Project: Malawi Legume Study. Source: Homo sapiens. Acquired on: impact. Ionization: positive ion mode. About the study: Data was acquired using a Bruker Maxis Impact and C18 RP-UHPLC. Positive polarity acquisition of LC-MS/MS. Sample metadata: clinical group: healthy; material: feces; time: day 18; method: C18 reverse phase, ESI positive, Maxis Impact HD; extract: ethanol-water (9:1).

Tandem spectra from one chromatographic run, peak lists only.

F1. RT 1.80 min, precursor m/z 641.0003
434.716,999; 512.070,999; 417.900,847; 493.571,847; 212.922,756; 396.432,756; 597.970,756; 382.915,696; 468.992,696; 238.934,666

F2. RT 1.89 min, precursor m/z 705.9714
644.007,999; 645.019,132; 582.020,123; 520.885,117; 608.004,117; 347.006,113; 554.987,110; 607.448,98; 630.991,91; 403.012,85

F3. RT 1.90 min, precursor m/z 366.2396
366.244,999; 236.128,749; 137.058,362; 237.132,325; 349.206,106; 175.143,100; 347.894,97; 347.030,87; 188.182,81; 323.236,81

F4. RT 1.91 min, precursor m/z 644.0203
641.003,999; 602.003,585; 435.990,311; 535.772,274; 247.103,266; 359.378,266; 484.924,259; 543.025,259; 556.402,244; 331.979,237

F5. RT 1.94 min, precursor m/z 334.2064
149.062,999; 147.042,522; 107.046,418; 170.995,418; 190.010,403; 186.094,388; 186.951,388; 263.989,388; 268.962,388; 322.214,388

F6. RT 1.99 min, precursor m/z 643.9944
641.002,999; 602.021,450; 461.950,324; 384.734,279; 455.997,279; 434.441,261; 391.118,252; 402.931,243; 622.031,234; 335.050,225

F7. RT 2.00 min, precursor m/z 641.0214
602.024,999; 538.008,976; 488.033,790; 295.964,743; 361.035,743; 527.377,743; 418.957,650; 617.946,627; 376.891,604; 442.843,604

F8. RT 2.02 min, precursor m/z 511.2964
511.294,999; 267.066,178; 225.055,118; 481.036,97; 468.122,76; 220.022,71; 378.134,66; 493.501,64; 420.061,62; 441.981,62

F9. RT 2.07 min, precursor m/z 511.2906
511.292,999; 437.214,232; 445.120,110; 276.088,100; 189.004,85; 253.108,85; 447.071,85; 199.073,81; 239.098,81; 406.107,81

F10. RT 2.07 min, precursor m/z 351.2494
206.119,999; 351.248,465; 207.126,140; 124.047,128; 291.084,106; 107.049,103; 318.164,103; 310.903,94; 317.227,94; 349.188,94

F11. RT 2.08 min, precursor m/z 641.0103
602.022,999; 641.006,698; 512.096,566; 625.272,409; 637.981,397; 416.507,385; 326.199,361; 592.891,361; 304.204,349; 409.408,337

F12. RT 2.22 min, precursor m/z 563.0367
293.015,999; 295.010,228; 311.018,152; 294.017,111; 439.189,69; 266.034,63; 271.034,62; 387.963,60; 243.052,56; 448.137,54

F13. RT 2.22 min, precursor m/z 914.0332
293.014,999; 294.016,316; 411.953,175; 438.957,138; 295.002,109; 511.483,101; 644.077,96; 605.067,93; 499.092,90; 195.971,88

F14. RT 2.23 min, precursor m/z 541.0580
271.034,999; 156.013,424; 272.032,183; 273.024,65; 157.016,61; 470.982,61; 538.283,60; 270.990,52; 513.932,52; 432.188,49

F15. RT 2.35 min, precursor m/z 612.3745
118.086,999; 495.295,293; 496.290,171; 295.967,122; 295.151,116; 475.537,105; 497.309,99; 269.004,93; 497.252,93; 225.149,87

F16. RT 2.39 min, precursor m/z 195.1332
195.130,999; 125.083,381; 187.118,246; 126.088,243; 110.061,140; 193.099,137; 124.076,102; 133.079,88; 166.083,85; 108.081,75

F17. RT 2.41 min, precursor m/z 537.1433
241.039,999; 389.090,666; 223.030,642; 371.081,507; 205.018,356; 390.093,131; 187.009,107; 259.051,102; 242.045,92; 372.080,85

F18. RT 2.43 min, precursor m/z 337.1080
337.105,999; 318.149,127; 201.061,48; 300.137,47; 189.000,40; 319.139,39; 261.111,38; 116.075,37; 295.048,37; 272.141,35

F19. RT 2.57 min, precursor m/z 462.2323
316.207,999; 460.176,853; 336.028,731; 251.078,707; 170.029,683; 203.069,683; 206.117,683; 257.125,683; 322.983,683; 410.029,683

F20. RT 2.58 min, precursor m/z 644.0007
642.010,999; 381.076,920; 389.064,815; 641.000,815; 311.952,762; 315.956,736; 393.979,736; 536.861,709; 551.670,683; 417.809,657

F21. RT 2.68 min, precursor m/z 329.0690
329.069,999; 247.049,280; 229.039,237; 312.063,177; 299.159,122; 310.163,117; 286.086,109; 149.058,103; 165.002,101; 307.016,101

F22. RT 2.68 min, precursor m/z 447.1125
329.068,999; 229.039,548; 330.072,174; 311.062,166; 361.162,126; 211.028,112; 439.758,102; 408.209,94; 347.078,92; 437.225,92

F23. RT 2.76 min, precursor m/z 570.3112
570.310,999; 507.581,796; 206.118,780; 506.112,655; 480.495,640; 434.091,609; 246.129,593; 533.172,593; 195.088,546; 279.982,515

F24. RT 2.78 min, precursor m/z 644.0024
644.010,999; 640.999,190; 603.024,99; 398.774,88; 616.441,82; 336.945,77; 193.122,71; 483.319,71; 501.052,71; 602.014,71

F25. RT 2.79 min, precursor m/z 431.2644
431.263,999; 307.194,538; 262.194,232; 195.109,162; 234.152,112; 193.099,102; 136.074,99; 251.156,99; 308.188,89; 313.218,86

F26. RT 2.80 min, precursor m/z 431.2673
431.266,999; 307.189,258; 112.076,80; 149.108,66; 193.102,60; 195.112,57; 180.101,50; 222.141,50; 306.180,50; 429.196,43

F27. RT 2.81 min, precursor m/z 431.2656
431.266,999; 307.190,251; 195.113,108; 306.180,71; 193.096,41; 221.127,36; 149.107,31; 403.023,24; 262.186,23; 247.143,22

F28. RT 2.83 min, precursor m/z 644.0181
424.935,999; 376.061,836; 334.098,709; 578.945,654; 268.923,599; 549.933,599; 624.284,599; 235.097,581; 368.130,581; 527.553,563

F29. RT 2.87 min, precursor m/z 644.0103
644.010,999; 611.350,91; 371.971,87; 562.011,69; 602.024,67; 493.283,65; 237.097,61; 438.007,59; 501.876,59; 511.131,59

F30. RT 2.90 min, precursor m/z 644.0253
641.007,999; 602.012,607; 642.285,373; 195.879,364; 557.905,345; 601.307,345; 641.511,336; 622.033,327; 521.407,317; 641.311,317

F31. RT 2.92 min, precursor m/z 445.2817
445.281,999; 180.101,156; 320.201,127; 194.103,113; 321.214,111; 395.978,100; 443.105,88; 227.197,84; 221.123,79; 137.055,77

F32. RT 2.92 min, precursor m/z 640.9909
602.013,999; 450.337,849; 591.031,849; 370.941,824; 469.545,824; 582.011,824; 424.810,799; 86.098,774; 316.153,724; 494.247,724

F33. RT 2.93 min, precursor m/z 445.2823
445.282,999; 321.204,267; 276.206,154; 180.101,115; 193.096,95; 322.212,91; 376.095,87; 249.007,82; 136.098,80; 175.091,80

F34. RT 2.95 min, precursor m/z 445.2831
445.277,999; 321.206,221; 207.110,119; 203.157,111; 180.103,98; 412.043,64; 140.068,63; 356.012,60; 443.342,58; 443.189,56

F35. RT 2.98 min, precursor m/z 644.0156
644.009,999; 398.172,112; 602.027,102; 626.352,86; 284.948,84; 420.453,84; 491.468,82; 537.264,82; 537.574,82; 140.067,77

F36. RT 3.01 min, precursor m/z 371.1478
358.004,999; 355.958,928; 209.047,542; 247.922,500; 319.001,485; 328.727,485; 219.098,471; 353.144,471; 360.016,471; 219.065,457

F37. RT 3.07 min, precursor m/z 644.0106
644.012,999; 641.007,124; 265.085,101; 547.527,101; 417.216,88; 503.466,88; 502.460,86; 503.910,86; 481.720,83; 522.007,83

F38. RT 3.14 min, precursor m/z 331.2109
331.210,999; 149.060,227; 142.024,69; 243.045,62; 328.032,62; 302.941,61; 202.079,59; 202.096,57; 99.989,54; 177.031,54

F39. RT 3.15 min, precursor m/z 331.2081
331.211,999; 149.062,171; 329.192,106; 172.094,59; 303.184,56; 285.019,44; 295.161,43; 167.107,36; 165.052,34; 253.014,34

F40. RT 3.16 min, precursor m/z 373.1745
373.172,999; 358.007,330; 338.006,268; 204.066,227; 247.931,177; 264.738,137; 271.940,137; 203.060,131; 300.093,128; 138.079,109

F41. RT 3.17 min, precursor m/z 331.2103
331.210,999; 329.195,163; 149.064,78; 105.036,60; 219.769,47; 276.121,46; 198.104,39; 213.047,39; 135.045,38; 216.081,38

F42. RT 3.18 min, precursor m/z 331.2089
331.208,999; 149.058,187; 329.191,57; 296.124,53; 269.038,50; 216.092,46; 187.022,45; 274.035,45; 278.198,45; 323.100,42

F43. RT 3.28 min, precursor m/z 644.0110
644.014,999; 641.531,106; 488.136,103; 319.182,92; 219.015,89; 420.476,89; 236.121,83; 503.172,83; 602.017,83; 220.090,81

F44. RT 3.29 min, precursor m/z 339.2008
337.106,999; 339.203,759; 125.085,113; 330.200,70; 124.076,67; 166.082,66; 331.213,60; 96.081,50; 262.135,48; 336.959,46

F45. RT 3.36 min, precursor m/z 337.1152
166.087,999; 124.073,949; 330.187,866; 268.113,799; 298.124,766; 335.042,749; 291.158,699; 150.095,616; 312.920,616; 123.082,550

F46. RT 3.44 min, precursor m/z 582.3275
582.325,999; 579.834,155; 303.134,140; 89.061,116; 267.172,114; 580.353,110; 571.332,102; 149.075,93; 148.045,84; 579.335,80

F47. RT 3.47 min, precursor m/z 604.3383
604.335,999; 359.165,241; 89.061,164; 593.357,158; 593.842,158; 301.156,121; 159.008,118; 188.106,118; 443.122,111; 602.371,111

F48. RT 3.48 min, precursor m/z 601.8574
601.854,999; 455.389,537; 236.956,440; 542.965,440; 335.007,430; 485.276,419; 519.382,419; 589.566,419; 379.000,398; 599.726,387

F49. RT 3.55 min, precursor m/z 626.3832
623.033,999; 624.037,257; 622.028,122; 541.004,63; 246.921,48; 479.000,44; 559.016,42; 331.950,41; 245.937,39; 542.010,39

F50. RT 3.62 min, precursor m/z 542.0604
179.049,999; 248.007,592; 180.050,391; 524.051,257; 542.056,225; 250.011,203; 181.049,188; 453.996,170; 162.029,148; 447.272,142

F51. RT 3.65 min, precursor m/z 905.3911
905.392,999; 597.218,60; 489.206,41; 599.241,39; 682.284,37; 612.206,33; 622.034,30; 591.273,28; 713.101,28; 648.236,26

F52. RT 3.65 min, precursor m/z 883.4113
323.093,999; 617.251,470; 439.186,436; 883.408,422; 422.161,324; 201.054,264; 324.096,235; 315.134,174; 440.192,170; 618.250,94

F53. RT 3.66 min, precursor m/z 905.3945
905.395,999; 903.391,34; 597.219,33; 489.205,30; 475.190,24; 598.215,23; 639.227,17; 258.106,17; 855.518,17; 649.242,16

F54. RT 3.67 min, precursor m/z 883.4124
323.092,999; 883.413,857; 617.251,612; 439.184,411; 315.138,360; 618.250,236; 201.054,230; 324.099,210; 422.156,205; 256.065,169

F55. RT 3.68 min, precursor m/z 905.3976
905.391,999; 903.386,163; 440.186,67; 323.098,66; 876.391,62; 901.433,56; 297.225,51; 551.142,49; 578.061,48; 605.125,47

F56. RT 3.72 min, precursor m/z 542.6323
542.633,999; 540.630,596; 540.983,463; 535.968,304; 244.041,285; 261.096,258; 343.170,245; 499.047,238; 144.066,232; 341.087,225

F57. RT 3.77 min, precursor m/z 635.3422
635.347,999; 387.187,792; 511.281,405; 589.312,390; 358.155,358; 510.279,310; 388.198,287; 465.229,230; 464.214,227; 466.234,182

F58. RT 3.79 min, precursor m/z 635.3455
387.192,999; 635.342,755; 589.309,473; 358.148,323; 465.218,278; 388.196,195; 511.263,181; 346.194,176; 510.267,174; 269.123,164

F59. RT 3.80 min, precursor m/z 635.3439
387.192,999; 635.335,703; 388.200,479; 589.309,350; 511.273,338; 510.256,302; 464.224,299; 465.227,275; 590.307,239; 299.134,236

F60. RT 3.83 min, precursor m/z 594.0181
343.166,999; 591.317,603; 344.170,284; 592.322,260; 89.060,55; 133.085,47; 467.245,40; 466.235,38; 177.116,37; 269.130,35

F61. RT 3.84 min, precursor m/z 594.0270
343.165,999; 591.319,672; 592.322,324; 344.169,305; 164.073,45; 345.175,37; 89.060,37; 269.125,33; 221.137,31; 467.241,31

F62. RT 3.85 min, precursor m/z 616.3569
133.089,999; 540.007,948; 245.939,944; 329.958,732; 455.987,691; 558.011,635; 254.924,617; 475.989,617; 269.942,543; 243.942,525

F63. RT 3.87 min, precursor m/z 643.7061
641.008,999; 131.067,962; 177.111,942; 603.044,942; 425.247,848; 568.700,773; 515.441,735; 378.070,716; 221.117,679; 265.146,679

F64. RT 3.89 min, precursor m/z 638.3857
177.111,999; 89.061,785; 221.138,663; 635.344,550; 133.084,382; 636.354,379; 387.193,367; 589.291,339; 358.156,309; 301.152,171

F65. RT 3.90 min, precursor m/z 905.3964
905.396,999; 530.710,59; 597.228,58; 436.871,55; 612.199,54; 501.983,49; 745.246,49; 843.124,49; 466.070,48; 532.213,48

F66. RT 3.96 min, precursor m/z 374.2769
355.264,999; 356.266,309; 213.165,130; 374.275,109; 159.117,85; 133.100,82; 357.271,57; 131.086,50; 261.187,50; 145.101,48

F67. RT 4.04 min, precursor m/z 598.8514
133.087,999; 89.059,637; 177.112,568; 124.080,307; 102.068,247; 232.133,229; 146.095,211; 287.161,163; 193.110,149; 221.136,131

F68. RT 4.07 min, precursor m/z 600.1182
133.086,999; 89.060,630; 177.112,507; 102.068,347; 199.125,249; 221.133,236; 124.082,220; 80.056,147; 146.090,138; 155.099,136

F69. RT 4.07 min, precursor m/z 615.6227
89.059,999; 133.086,802; 177.110,465; 124.082,452; 571.258,296; 199.126,268; 221.138,255; 572.258,246; 188.105,244; 245.936,208

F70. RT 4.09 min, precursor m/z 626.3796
623.033,999; 624.034,222; 177.113,129; 541.010,84; 89.059,83; 133.085,70; 245.936,64; 540.005,44; 188.106,43; 247.936,43

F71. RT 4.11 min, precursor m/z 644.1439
133.086,999; 177.112,616; 89.060,391; 243.156,310; 155.100,293; 146.095,252; 221.137,231; 102.068,210; 265.169,198; 87.046,171

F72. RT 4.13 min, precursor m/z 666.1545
133.085,999; 89.060,746; 221.140,354; 177.114,329; 80.055,185; 146.095,176; 102.069,147; 190.121,145; 144.077,141; 131.071,139

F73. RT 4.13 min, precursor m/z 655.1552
89.059,999; 133.086,892; 177.112,856; 199.126,464; 124.082,363; 146.093,347; 243.153,295; 221.139,235; 102.069,196; 155.096,172

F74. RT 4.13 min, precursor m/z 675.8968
133.086,999; 89.060,884; 177.113,638; 124.082,296; 221.137,251; 155.101,239; 102.067,206; 117.091,177; 188.104,150; 265.165,146

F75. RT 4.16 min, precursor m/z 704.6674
89.061,999; 133.086,807; 177.112,588; 210.116,304; 644.007,281; 146.090,246; 87.046,185; 188.106,177; 168.113,167; 221.138,167

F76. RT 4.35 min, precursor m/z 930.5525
133.085,999; 177.110,810; 221.137,510; 89.059,458; 265.166,352; 117.090,331; 199.123,277; 243.150,188; 146.094,175; 927.795,145

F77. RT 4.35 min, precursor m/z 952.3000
133.084,999; 89.059,881; 177.110,712; 124.083,435; 243.145,386; 950.063,374; 146.095,371; 221.136,350; 117.091,275; 87.043,253

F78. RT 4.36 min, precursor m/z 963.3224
133.084,999; 89.058,589; 177.109,359; 146.090,296; 124.080,268; 265.162,256; 287.170,245; 441.267,225; 117.091,211; 464.246,168

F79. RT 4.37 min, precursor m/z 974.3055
133.085,999; 89.058,490; 243.154,375; 177.112,357; 87.043,313; 974.294,301; 199.117,254; 582.367,186; 199.093,171; 234.140,168

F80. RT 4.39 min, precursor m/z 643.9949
133.084,999; 177.111,726; 89.059,621; 124.079,426; 146.093,316; 80.054,295; 102.067,273; 221.136,271; 168.104,222; 87.042,214

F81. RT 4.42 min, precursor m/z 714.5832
89.059,999; 133.085,682; 177.111,616; 124.079,300; 188.102,240; 102.066,216; 221.137,173; 168.104,140; 144.077,136; 276.154,129

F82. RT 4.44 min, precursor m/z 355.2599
355.264,999; 337.242,189; 159.117,155; 273.179,149; 131.089,142; 145.099,142; 177.127,139; 185.134,129; 154.091,126; 167.081,119

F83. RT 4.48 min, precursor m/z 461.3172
461.321,999; 368.674,164; 147.118,146; 383.021,127; 89.061,118; 259.135,112; 333.076,112; 445.753,112; 278.202,105; 275.184,102

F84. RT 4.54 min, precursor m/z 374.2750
355.261,999; 356.265,269; 374.275,94; 239.178,94; 213.163,74; 245.153,69; 199.146,64; 159.116,63; 337.250,59; 254.200,53

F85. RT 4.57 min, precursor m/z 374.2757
355.261,999; 356.265,274; 374.275,100; 239.179,79; 213.163,67; 159.117,66; 199.147,59; 245.152,53; 254.202,52; 145.099,50

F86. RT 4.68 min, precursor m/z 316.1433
149.059,999; 255.161,127; 124.074,124; 263.085,117; 150.060,105; 316.147,85; 180.099,83; 240.057,83; 190.132,78; 215.080,78

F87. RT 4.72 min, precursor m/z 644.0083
644.010,999; 102.073,117; 246.982,98; 133.971,95; 203.111,93; 558.317,93; 80.050,88; 191.790,83; 273.070,78; 386.223,78

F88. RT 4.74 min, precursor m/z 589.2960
343.162,999; 589.300,581; 587.292,534; 303.172,490; 299.137,446; 180.101,437; 464.223,396; 344.170,329; 465.225,293; 133.086,271

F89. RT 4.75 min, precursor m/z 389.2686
389.274,999; 371.253,243; 176.044,135; 199.150,131; 121.101,118; 369.242,112; 87.046,105; 116.055,105; 259.003,105; 353.246,102

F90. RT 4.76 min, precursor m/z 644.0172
644.011,999; 133.088,198; 102.068,144; 210.125,124; 89.060,112; 641.857,109; 139.017,102; 618.026,99; 641.000,97; 146.098,94

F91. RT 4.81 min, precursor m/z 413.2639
413.269,999; 381.019,102; 271.227,90; 280.167,90; 411.268,75; 380.277,73; 403.074,71; 411.163,71; 153.116,63; 249.029,61

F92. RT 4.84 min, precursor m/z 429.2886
413.303,999; 145.103,149; 187.148,149; 270.104,143; 411.307,117; 165.091,112; 199.146,94; 301.988,94; 219.952,92; 258.985,92

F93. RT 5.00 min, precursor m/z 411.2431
271.230,999; 409.254,452; 372.052,368; 188.967,339; 143.088,311; 274.191,283; 313.235,283; 124.079,273; 395.960,273; 351.295,264

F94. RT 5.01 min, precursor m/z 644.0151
644.015,999; 271.111,152; 638.500,149; 543.781,125; 596.142,122; 151.812,112; 417.721,108; 89.062,105; 315.151,105; 329.151,105

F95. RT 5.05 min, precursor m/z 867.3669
453.167,999; 454.169,332; 455.172,203; 437.195,103; 622.023,70; 203.084,60; 293.230,52; 345.140,52; 785.200,52; 487.359,48

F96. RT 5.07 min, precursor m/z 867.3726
453.167,999; 454.156,190; 455.168,142; 177.114,105; 437.202,105; 142.952,85; 454.214,73; 338.979,71; 847.079,69; 673.269,67

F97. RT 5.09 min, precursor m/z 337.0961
335.189,999; 126.027,874; 173.103,874; 314.935,874; 319.262,750; 335.223,750; 177.013,675; 177.079,675; 217.087,625; 229.115,599

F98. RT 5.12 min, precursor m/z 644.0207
644.012,999; 381.164,122; 301.120,107; 133.092,101; 223.000,101; 244.125,101; 142.090,98; 641.051,95; 164.922,89; 458.903,89

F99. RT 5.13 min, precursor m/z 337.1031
337.104,999; 335.218,73; 169.096,51; 179.063,49; 186.053,46; 258.978,46; 135.962,44; 147.111,44; 199.055,43; 256.055,41

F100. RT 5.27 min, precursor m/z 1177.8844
357.280,999; 785.593,398; 358.284,266; 786.596,215; 375.290,134; 787.600,62; 339.269,60; 359.285,39; 376.293,34

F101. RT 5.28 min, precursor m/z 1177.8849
357.280,999; 785.593,440; 358.283,267; 786.596,243; 375.290,130; 787.599,63; 339.268,62; 376.294,37; 359.286,34

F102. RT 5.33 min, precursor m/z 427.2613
285.243,999; 286.247,368; 254.249,301; 408.254,250; 255.250,185; 397.471,132; 320.740,101; 409.244,99; 360.181,96; 97.042,82

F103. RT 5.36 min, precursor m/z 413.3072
395.294,999; 413.311,567; 397.309,469; 396.295,303; 133.066,210; 199.147,208; 287.197,149; 261.194,147; 411.370,142; 285.191,137

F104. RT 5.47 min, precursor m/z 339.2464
337.104,999; 339.250,575; 331.216,90; 298.144,87; 296.908,72; 313.213,72; 337.265,67; 163.032,64; 186.985,64; 86.097,62

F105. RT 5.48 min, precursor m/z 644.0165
644.011,999; 267.129,114; 287.916,114; 557.305,111; 641.830,107; 436.203,104; 497.233,104; 281.113,98; 461.715,98; 337.200,92

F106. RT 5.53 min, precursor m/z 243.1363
243.135,999; 203.038,76; 183.961,61; 198.223,58; 230.099,51; 179.183,45; 219.012,45; 195.016,43; 146.990,40; 194.046,40

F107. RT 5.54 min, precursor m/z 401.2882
401.288,999; 399.314,223; 383.328,176; 199.145,138; 356.999,116; 377.004,116; 219.062,102; 191.185,96; 384.337,94; 368.252,91

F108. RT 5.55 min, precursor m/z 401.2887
401.290,999; 399.313,263; 382.025,145; 259.066,122; 277.185,116; 81.066,106; 321.278,100; 205.161,96; 349.164,93; 357.438,90

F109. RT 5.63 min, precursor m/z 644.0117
644.009,999; 539.277,410; 557.285,305; 190.952,179; 136.921,166; 575.289,149; 642.343,146; 616.313,128; 539.238,125; 597.222,125

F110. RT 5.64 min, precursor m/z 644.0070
644.009,999; 539.264,429; 557.276,386; 232.119,243; 593.301,243; 617.325,153; 598.311,147; 172.943,126; 541.272,116; 616.312,114

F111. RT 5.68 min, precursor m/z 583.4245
583.422,999; 329.200,809; 347.211,502; 311.191,392; 312.192,141; 330.196,120; 208.060,104; 348.208,101; 347.173,91; 546.317,89

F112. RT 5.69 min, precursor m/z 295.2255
295.224,999; 237.222,140; 255.231,131; 123.119,123; 85.019,118; 273.104,99; 134.099,93; 119.083,88; 188.073,88; 153.166,79

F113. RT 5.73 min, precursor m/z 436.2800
299.258,999; 436.281,581; 282.272,153; 212.842,150; 264.268,137; 299.218,118; 422.267,102; 374.038,96; 205.047,88; 291.152,86

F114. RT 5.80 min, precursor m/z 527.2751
142.939,999; 341.311,352; 88.041,339; 527.271,280; 116.073,185; 391.729,116; 421.255,116; 311.105,113; 318.664,113; 299.162,110

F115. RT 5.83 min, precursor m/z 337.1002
321.893,999; 153.128,845; 159.121,845; 331.210,666; 334.206,640; 311.051,615; 312.133,563; 200.856,512; 224.138,512; 296.289,512

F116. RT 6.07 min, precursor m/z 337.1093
337.105,999; 319.322,58; 311.973,55; 332.201,55; 335.152,47; 335.114,46; 332.854,44; 280.000,43; 136.013,41; 315.142,39

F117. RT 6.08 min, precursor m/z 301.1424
211.209,999; 282.278,888; 155.980,799; 288.109,777; 127.075,666; 152.061,666; 278.042,622; 165.125,555; 201.889,555; 258.228,555

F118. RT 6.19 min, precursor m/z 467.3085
467.314,999; 327.290,282; 464.309,240; 85.030,216; 91.056,129; 133.099,114; 319.693,114; 119.050,108; 228.122,105; 266.281,99
